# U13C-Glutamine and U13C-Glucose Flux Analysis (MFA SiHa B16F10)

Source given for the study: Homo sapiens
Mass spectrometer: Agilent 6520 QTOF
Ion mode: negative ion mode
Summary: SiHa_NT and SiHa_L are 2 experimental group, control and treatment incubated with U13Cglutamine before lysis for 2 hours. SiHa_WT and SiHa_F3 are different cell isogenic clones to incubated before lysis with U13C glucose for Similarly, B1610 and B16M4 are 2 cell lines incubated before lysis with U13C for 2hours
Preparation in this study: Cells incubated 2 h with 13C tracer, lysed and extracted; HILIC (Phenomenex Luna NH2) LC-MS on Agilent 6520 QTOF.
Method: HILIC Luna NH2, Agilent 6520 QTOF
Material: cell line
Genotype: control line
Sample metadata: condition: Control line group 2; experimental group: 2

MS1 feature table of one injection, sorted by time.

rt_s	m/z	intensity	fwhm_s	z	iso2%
205	371.277	1.1e3	13	-	-
205	797.526	1.1e3	26	-	-
206	305.009	2.1e3	47	-	-
206	275.167	1.8e3	15	-	-
206	453.255	1.7e3	12	-	-
206	475.135	1.5e3	60	-	-
206	344.133	1.5e3	5	-	-
206	291.198	1.5e3	19	-	-
206	798.538	1.1e3	26	-	-
207	350.147	2.4e3	55	-	-
207	152.002	2.0e3	39	-	-
208	220.051	3.5e3	111	-	-
208	323.169	2.1e3	17	-	-
208	309.158	1.9e3	11	-	-
208	413.122	1.2e3	10	-	-
209	146.027	1.8e3	83	-	-
210	288.053	2.6e3	106	-	-
210	383.322	1.5e3	18	-	-
210	651.459	1.4e3	18	-	-
210	166.056	1.2e3	10	-	-
210	797.544	1.1e3	25	-	-
211	766.572	1.7e3	20	-	-
211	652.464	1.5e3	21	1	67
211	563.230	1.1e3	9	-	-
212	227.030	1.4e3	42	-	-
212	772.531	1.4e3	18	-	-
212	290.060	1.2e3	8	-	-
212	597.430	1.2e3	20	-	-
212	639.469	1.1e3	29	-	-
212	277.185	1.0e3	6	-	-
213	767.586	1.9e3	30	-	-
213	397.332	1.8e3	22	-	-
213	341.179	1.8e3	16	-	-
213	771.544	1.4e3	14	-	-
213	569.404	1.4e3	24	-	-
213	411.347	1.3e3	22	-	-
213	121.032	1.2e3	21	-	-
213	799.546	1.2e3	22	-	-
214	737.531	3.3e3	25	-	-
214	207.137	3.2e3	22	-	-
